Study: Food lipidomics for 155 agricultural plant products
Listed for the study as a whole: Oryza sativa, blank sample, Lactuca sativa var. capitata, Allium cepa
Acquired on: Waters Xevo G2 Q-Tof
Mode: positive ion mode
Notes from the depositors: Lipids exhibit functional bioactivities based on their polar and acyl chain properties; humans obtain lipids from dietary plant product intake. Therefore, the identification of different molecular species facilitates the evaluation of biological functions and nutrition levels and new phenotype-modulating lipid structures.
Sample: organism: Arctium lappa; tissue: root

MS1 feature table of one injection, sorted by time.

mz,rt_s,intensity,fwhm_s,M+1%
695.456,660,3.7e2,3,-
716.530,660,4.5e2,2,-
688.480,660,2.7e2,2,-
171.150,661,3.9e2,3,-
392.284,661,4.9e2,3,-
167.036,662,4.1e2,3,-
111.090,662,3.8e2,2,-
125.107,662,3.6e2,4,-
716.499,663,3.4e2,2,-
111.094,663,4.5e2,2,-
139.124,663,3.3e2,2,-
688.492,663,3.7e2,2,-
713.509,663,2.9e2,2,-
712.495,664,5.3e2,8,-
691.511,664,4.6e2,3,-
719.466,664,3.0e2,1,-
279.155,664,5.5e2,2,-
125.111,664,2.8e2,3,-
170.132,665,8.9e2,2,-
719.477,665,5.6e2,2,-
715.512,665,4.9e2,7,-
697.481,665,2.8e2,3,-
597.474,666,4.0e2,2,-
392.293,666,3.2e2,6,-
695.463,667,6.2e2,2,-
279.159,667,4.3e2,4,-
719.456,667,3.4e2,2,-
413.266,667,3.0e2,3,-
241.204,667,3.0e2,2,-
696.445,667,2.7e2,2,-
169.136,667,5.4e2,2,-
758.551,667,2.8e2,2,-
695.453,668,4.1e2,2,-
139.123,668,3.7e2,4,-
207.157,668,3.0e2,2,-
151.124,668,4.3e2,2,-
200.101,669,4.3e2,2,-
199.172,669,3.4e2,5,-
279.152,669,3.6e2,2,-
697.494,669,3.4e2,4,-
338.337,669,2.7e2,5,-
241.202,670,5.7e2,2,-
696.460,670,3.7e2,2,-
871.558,670,3.2e2,3,-
207.162,670,2.8e2,4,-
688.499,670,4.1e2,7,-
171.151,670,4.1e2,4,-
714.510,670,9.1e2,12,45
719.448,670,4.0e2,1,-
392.291,671,5.4e2,2,-
695.477,671,5.3e2,2,-
139.121,671,3.2e2,10,-
111.094,671,3.0e2,3,-
158.156,671,3.1e2,2,-
198.161,671,2.9e2,3,-
167.032,672,3.7e2,4,-
716.517,672,2.8e2,2,-
171.138,672,3.7e2,1,-
118.086,672,2.9e2,4,-
129.102,672,3.2e2,3,-
695.466,673,4.9e2,3,-
712.472,673,3.7e2,2,-
719.462,673,3.9e2,2,-
714.517,673,8.0e2,4,-
130.052,673,2.7e2,3,-
207.158,673,5.1e2,1,-
717.441,674,3.1e2,3,-
128.106,674,3.8e2,1,-
712.501,674,4.1e2,1,-
716.524,674,3.3e2,2,-
714.501,675,9.3e2,8,-
155.117,675,3.1e2,2,-
716.515,676,3.2e2,3,-
691.498,676,2.8e2,3,-
125.109,676,2.8e2,6,-
450.362,676,4.6e2,2,-
338.346,676,4.9e2,2,-
871.578,676,3.5e2,4,-
713.501,676,2.8e2,2,-
894.541,676,2.8e2,2,-
114.091,677,3.8e2,3,-
690.505,677,8.7e2,7,-
782.580,677,3.4e2,1,-
758.559,678,3.0e2,2,-
871.563,678,4.2e2,3,-
167.034,678,5.3e2,2,-
207.152,678,3.4e2,2,-
714.512,678,8.6e2,5,-
241.206,678,5.7e2,2,-
575.506,678,4.7e2,3,-
190.951,678,4.4e2,1,-
171.155,678,2.7e2,2,-
170.135,679,6.1e2,3,-
691.514,679,3.6e2,2,52
167.033,680,5.2e2,4,-
111.092,680,4.1e2,1,-
716.523,680,3.4e2,2,-
712.508,680,5.1e2,1,-
392.292,680,3.5e2,1,-
169.134,680,9.0e2,2,-
241.202,680,4.9e2,1,-
279.157,680,4.4e2,2,-
125.107,680,3.4e2,2,-
156.139,680,3.3e2,2,-
149.023,680,7.1e2,5,-
716.535,680,4.6e2,3,-
142.122,680,3.0e2,3,-
183.150,681,4.7e2,2,-
691.506,681,4.1e2,3,-
713.498,681,3.0e2,2,-
167.030,681,4.4e2,5,-
199.165,682,2.9e2,2,-
338.346,682,3.3e2,3,-
171.152,683,5.0e2,6,-
118.086,683,4.0e2,2,-
712.486,683,3.6e2,1,-
169.139,683,4.9e2,2,-
575.501,683,3.4e2,6,-
690.488,683,3.1e2,2,-
167.038,683,2.7e2,2,-
871.583,684,3.5e2,6,-
719.461,684,2.9e2,4,-
147.936,684,4.0e2,2,-
697.481,684,3.3e2,2,-
690.510,684,7.7e2,5,-
712.495,684,5.2e2,2,-
717.474,684,3.3e2,2,-
149.025,685,9.5e2,2,-
125.107,685,4.3e2,2,-
716.528,686,3.0e2,2,-
691.522,686,2.9e2,2,-
171.144,687,3.4e2,4,-
392.290,687,3.6e2,2,-
1285.978,687,3.0e2,5,-
713.486,687,2.8e2,5,-
139.042,688,4.0e2,2,-
714.511,688,8.4e2,9,-
129.097,688,3.6e2,3,-
130.047,688,3.3e2,1,-
717.448,689,3.2e2,3,-
139.123,689,5.9e2,1,-
149.022,689,5.8e2,4,-
688.486,689,3.3e2,4,-
758.561,689,3.0e2,3,-
167.033,689,4.9e2,2,-
188.960,689,7.0e2,3,-
171.148,690,4.6e2,2,-
691.504,690,3.7e2,2,-
695.453,690,3.9e2,3,-
279.161,690,3.5e2,6,-
111.091,690,3.1e2,3,-
129.103,691,4.7e2,3,-
712.471,691,3.2e2,1,-
690.520,691,7.5e2,4,-
167.037,691,2.8e2,3,-
118.086,692,3.6e2,1,-
114.088,692,2.7e2,4,-
190.959,692,8.0e2,10,-
712.491,692,5.4e2,4,-
149.020,692,9.3e2,2,-
199.170,692,2.9e2,2,-
128.107,693,4.1e2,4,-
279.154,693,3.8e2,1,-
713.485,693,2.9e2,2,-
111.093,693,2.8e2,2,-
690.507,693,8.5e2,1,-
169.134,693,5.5e2,5,-
171.153,693,4.2e2,2,-
710.474,694,4.8e2,2,-
241.205,694,4.4e2,2,-
717.452,694,3.0e2,2,-
217.109,694,2.9e2,2,-
111.089,694,3.8e2,5,-
207.157,694,3.2e2,3,-
149.023,694,7.7e2,9,-
673.484,695,3.2e2,4,-
1204.339,695,3.1e2,4,-
129.104,695,3.9e2,2,-
125.108,695,3.8e2,5,-
695.470,695,3.7e2,3,-
714.502,696,7.2e2,2,53
719.468,696,5.6e2,2,-
688.495,696,4.8e2,2,-
1388.286,696,3.0e2,2,-
169.131,696,7.2e2,3,-
190.959,696,6.3e2,4,-
171.134,696,4.0e2,2,-
714.491,697,6.5e2,1,-
716.511,697,2.9e2,3,-
712.486,697,3.8e2,2,-
758.561,697,3.3e2,2,-
199.171,697,2.9e2,2,-
149.925,697,6.7e2,2,-
241.201,697,5.1e2,4,-
125.104,698,6.1e2,2,-
392.287,698,7.3e2,2,-
673.488,698,2.9e2,2,-
129.101,698,5.0e2,2,-
695.452,698,3.0e2,2,-
715.493,699,4.0e2,2,-
450.348,699,3.0e2,3,-
712.495,699,6.8e2,4,-
688.475,699,3.0e2,4,-
1388.280,699,2.8e2,2,-
691.511,699,5.1e2,4,22
715.520,700,4.1e2,2,-
690.499,700,6.8e2,1,-
128.107,701,3.8e2,2,-
1205.324,701,2.8e2,1,-
155.115,701,4.2e2,2,-
780.560,701,2.8e2,2,-
716.510,701,2.7e2,3,-
871.556,701,3.6e2,1,-
1203.834,701,3.3e2,1,-
719.455,702,3.6e2,5,-
715.509,702,3.2e2,2,-
199.170,703,2.9e2,2,-
413.265,703,2.9e2,1,-
695.451,704,4.0e2,2,-
871.574,704,4.0e2,3,50
697.482,704,3.3e2,2,-
713.497,704,4.6e2,2,-
149.018,704,4.2e2,2,-
139.121,704,3.2e2,3,-
188.959,705,6.6e2,2,-
688.500,705,3.5e2,3,-
758.569,705,2.7e2,2,-
688.487,705,4.3e2,7,-
158.156,705,3.0e2,2,-
156.135,705,2.9e2,2,-
241.204,706,6.1e2,2,-
695.468,706,4.8e2,3,-
209.075,706,2.8e2,3,-
149.019,707,7.1e2,2,-
129.101,707,5.9e2,4,-
149.022,707,8.0e2,2,-
715.513,707,4.0e2,4,-
170.125,708,9.0e2,2,-
147.927,708,7.9e2,5,-
871.561,708,3.6e2,2,-
128.102,708,3.3e2,3,-
171.150,708,3.8e2,3,-
575.493,709,2.9e2,2,-
151.124,709,2.7e2,2,-
717.435,709,3.5e2,2,-
167.037,709,2.9e2,2,-
279.157,709,2.9e2,6,-
450.356,709,3.8e2,2,-
118.088,709,3.4e2,1,-
183.143,709,3.2e2,2,-
207.160,709,3.1e2,3,-
188.957,710,8.7e2,3,-
207.155,710,2.7e2,2,-
871.589,710,3.9e2,2,-
128.107,710,3.6e2,7,-
241.205,710,3.0e2,4,-
712.486,710,4.7e2,2,-
575.508,711,2.7e2,6,-
171.153,711,3.2e2,4,-
717.444,711,2.7e2,2,-
894.543,711,3.9e2,2,-
697.461,713,4.6e2,2,-
207.160,713,3.9e2,2,-
241.200,713,3.7e2,3,-
142.121,713,3.8e2,2,-
129.106,713,3.5e2,2,-
392.292,713,4.4e2,2,-
712.493,714,7.1e2,1,-
139.043,714,3.8e2,2,-
199.170,714,3.2e2,2,-
691.513,714,4.4e2,5,-
338.340,714,2.9e2,3,-
575.498,714,3.4e2,3,-
167.034,715,3.7e2,8,-
198.157,715,2.8e2,2,-
129.100,715,4.2e2,3,-
139.121,715,2.7e2,3,-
714.496,715,9.1e2,3,-
169.135,716,5.0e2,4,-
207.157,716,2.9e2,3,-
695.463,716,4.3e2,6,-
128.105,716,2.8e2,4,-
413.254,716,4.3e2,1,-
871.583,716,3.5e2,4,-
715.507,717,4.6e2,1,-
183.148,717,3.4e2,2,-
170.126,717,6.2e2,2,-
712.490,717,5.7e2,2,-
697.501,717,3.6e2,2,-
695.446,718,5.6e2,1,-
151.119,718,5.0e2,2,-
171.148,718,4.4e2,4,-
111.091,718,4.1e2,3,-
1365.280,718,4.1e2,2,-
129.102,718,4.1e2,3,-
697.469,718,3.4e2,3,-
149.025,718,6.7e2,3,-
715.504,718,3.2e2,2,-
183.152,718,3.0e2,3,-
169.132,719,6.7e2,6,-
114.089,719,3.9e2,3,-
125.109,719,3.6e2,2,-
716.506,719,2.7e2,3,-
118.084,719,4.2e2,1,-
167.033,719,3.3e2,2,-
241.201,719,3.2e2,2,-
782.546,719,5.3e2,2,-
241.206,719,4.1e2,4,-
392.287,721,3.6e2,2,-
139.124,721,4.5e2,4,-
695.460,721,4.2e2,3,-
171.152,721,5.3e2,4,-
149.021,722,7.2e2,2,-
712.489,722,6.2e2,2,-
111.093,722,3.4e2,1,-
169.135,723,5.1e2,4,-
871.575,723,4.0e2,1,-
183.148,723,3.6e2,2,-
129.104,723,5.7e2,2,-
111.090,723,2.8e2,5,-
690.506,723,8.4e2,13,-
688.491,724,4.2e2,3,-
188.953,724,3.7e2,2,-
691.510,724,4.2e2,3,-
712.498,724,5.3e2,3,-
691.497,725,5.0e2,3,-
697.473,725,5.6e2,2,-
716.504,725,4.2e2,2,-
719.469,726,3.4e2,3,-
169.133,726,7.5e2,2,-
279.157,726,3.2e2,2,-
207.164,726,2.7e2,2,-
129.101,726,5.8e2,3,-
693.451,726,3.4e2,2,-
712.487,727,4.5e2,4,-
714.501,727,8.8e2,4,-
149.024,727,8.4e2,7,-
715.516,727,4.4e2,4,-
183.146,727,3.2e2,4,-
688.494,727,3.1e2,2,-
128.108,727,2.8e2,4,-
713.501,728,3.4e2,2,-
139.125,728,4.9e2,2,-
673.460,728,3.0e2,2,-
171.129,728,2.9e2,1,-
338.342,728,2.8e2,6,-
167.034,729,4.3e2,4,-
871.573,729,3.3e2,4,-
125.109,729,3.1e2,2,-
338.337,729,2.8e2,2,-
780.559,729,4.6e2,1,-
111.087,729,3.8e2,1,-
693.469,729,2.8e2,1,-
139.126,729,2.9e2,2,-
207.157,729,2.9e2,1,-
691.510,730,4.7e2,5,-
125.107,730,4.4e2,2,-
241.200,730,3.2e2,1,-
712.507,730,5.5e2,2,-
872.593,730,3.0e2,2,-
279.159,731,3.5e2,3,-
190.962,731,6.9e2,3,-
716.524,731,3.5e2,3,-
151.121,731,2.9e2,2,-
183.152,732,3.5e2,4,-
156.112,732,3.2e2,2,-
1130.821,732,2.8e2,3,-
1129.308,732,2.7e2,2,-
690.506,732,8.8e2,2,-
338.348,732,5.2e2,2,-
717.438,732,3.0e2,1,-
139.121,732,4.5e2,3,-
427.371,732,3.4e2,4,-
575.514,733,3.0e2,2,-
118.083,733,6.9e2,1,-
199.169,733,4.6e2,2,-
690.478,734,5.6e2,2,-
712.511,734,4.6e2,2,-
279.161,734,4.0e2,2,-
716.510,734,3.8e2,2,21
712.493,734,5.3e2,4,-
188.963,734,4.9e2,3,-
338.342,734,3.8e2,3,-
118.085,734,3.1e2,2,-
113.022,734,2.8e2,2,-
279.154,735,4.9e2,3,-
149.026,735,7.0e2,2,-
715.511,735,6.6e2,3,-
167.037,735,4.0e2,3,-
114.092,735,3.1e2,1,-
199.175,735,2.9e2,3,-
690.513,735,7.6e2,3,-
392.285,735,4.8e2,8,-
695.468,736,3.0e2,3,-
716.518,736,4.7e2,2,-
673.479,736,4.0e2,2,-
183.152,736,3.1e2,2,-
207.158,736,2.9e2,3,-
872.572,737,6.5e2,2,-
712.485,737,5.9e2,5,-
